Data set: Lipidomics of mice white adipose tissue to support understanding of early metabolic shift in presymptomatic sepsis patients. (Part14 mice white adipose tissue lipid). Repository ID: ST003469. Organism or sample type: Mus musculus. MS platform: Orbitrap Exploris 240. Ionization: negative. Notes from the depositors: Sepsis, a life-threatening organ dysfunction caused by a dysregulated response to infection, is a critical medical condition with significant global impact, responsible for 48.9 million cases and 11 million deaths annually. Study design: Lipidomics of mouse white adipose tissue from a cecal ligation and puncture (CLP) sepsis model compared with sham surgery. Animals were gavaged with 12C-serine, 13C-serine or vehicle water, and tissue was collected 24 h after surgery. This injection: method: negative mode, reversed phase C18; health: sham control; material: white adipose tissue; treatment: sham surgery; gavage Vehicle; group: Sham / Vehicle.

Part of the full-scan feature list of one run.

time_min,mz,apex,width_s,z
11.06,956.120,4.0e5,11,1
11.06,1087.128,2.1e5,11,1
11.07,810.526,7.3e5,12,1
11.07,778.476,4.6e5,14,1
11.07,221.025,3.7e5,44,-
11.09,940.483,3.0e5,11,1
11.09,722.502,2.4e5,17,1
11.09,857.610,2.4e5,12,1
11.09,774.346,1.8e5,17,1
11.10,1071.167,9.8e5,9,1
11.10,799.347,2.5e5,18,1
11.10,229.874,2.2e5,147,-
11.10,492.109,2.0e5,22,-
11.10,820.348,1.6e5,18,-
11.10,207.976,1.3e5,34,-
11.11,271.921,1.5e5,24,-
11.11,830.377,1.4e5,19,-
11.12,856.606,4.2e5,13,-
11.12,308.908,1.3e5,139,-
11.13,502.138,2.6e5,93,1
11.13,1140.155,2.5e5,13,1
11.13,231.917,2.2e5,121,-
11.14,750.544,7.4e5,11,1
11.14,1139.154,2.2e5,20,-
11.14,1088.158,1.6e5,11,1
11.14,822.345,1.5e5,18,1
11.15,221.842,5.1e5,144,-
11.15,299.002,2.4e5,125,-
11.15,255.822,2.0e5,143,-
11.17,774.544,9.5e5,11,1
11.17,219.845,7.7e5,144,-
11.19,1104.112,3.2e5,15,1
11.19,1096.217,2.6e5,15,1
11.19,768.554,2.5e5,11,1
11.19,1109.108,1.6e5,15,-
11.22,1106.110,4.3e5,15,1
11.28,1199.030,1.6e5,13,1
11.28,1196.031,1.4e5,12,-
11.32,1198.030,2.2e5,13,-
11.32,1197.032,1.4e5,13,-
11.39,844.606,2.2e5,15,1
11.39,1072.168,1.5e5,13,-
11.43,1073.167,1.3e5,13,1
11.51,743.139,6.1e5,11,1
11.51,997.078,6.1e5,11,-
11.51,977.152,5.2e5,11,1
11.51,1010.129,1.8e5,10,1
11.52,986.048,1.1e6,11,1
11.53,998.075,7.1e5,11,1
11.53,978.017,4.0e5,10,1
11.53,976.019,2.3e5,9,1
11.53,1006.105,1.9e5,10,1
11.54,996.077,6.7e5,11,-
11.59,738.325,3.0e5,11,1
11.68,800.340,1.5e5,11,-
11.83,802.357,2.4e5,9,1
11.84,844.607,5.3e5,13,-
11.85,700.528,9.9e5,13,1
11.86,1029.158,1.6e5,19,1
11.87,845.610,2.8e5,14,-
11.89,1026.162,4.5e5,19,1
11.89,1198.030,1.6e5,12,1
11.89,792.554,1.4e5,11,1
11.89,1196.031,1.3e5,10,1
11.91,768.554,2.5e5,12,1
11.92,209.834,2.0e5,89,-
11.92,221.889,1.5e5,85,-
11.98,764.340,2.5e5,13,1
12.08,818.531,2.0e5,13,1
12.11,215.868,5.6e5,142,-
12.11,217.866,3.6e5,141,-
12.11,229.920,3.4e5,128,-
12.11,352.853,1.8e5,3,-
12.11,313.968,1.7e5,109,-
12.11,231.931,1.3e5,5,-
12.12,219.892,1.5e5,88,-
12.12,880.501,1.3e5,13,-
12.13,204.974,1.4e5,88,-
12.14,1112.121,1.4e5,13,-
12.15,968.192,1.4e5,14,-
12.16,803.628,9.5e5,13,-
12.16,893.155,1.8e5,11,-
12.16,805.634,1.4e5,13,-
12.16,203.087,1.3e5,24,-
12.18,1079.188,4.0e5,10,1
12.18,1003.170,2.7e5,9,1
12.18,1028.188,2.6e5,8,-
12.18,1127.169,2.4e5,11,1
12.18,710.338,2.1e5,9,1
12.18,1091.061,1.8e5,11,-
12.18,777.563,1.4e5,12,-
12.19,804.631,4.5e5,13,-
12.19,700.309,4.0e5,11,1
12.19,965.194,2.9e5,11,1
12.19,1029.192,2.9e5,9,1
12.19,726.544,1.9e5,15,-
12.19,894.156,1.7e5,9,1
12.19,1083.189,1.3e5,11,-
12.20,1011.200,8.6e5,11,1
12.20,1100.089,4.3e5,12,1
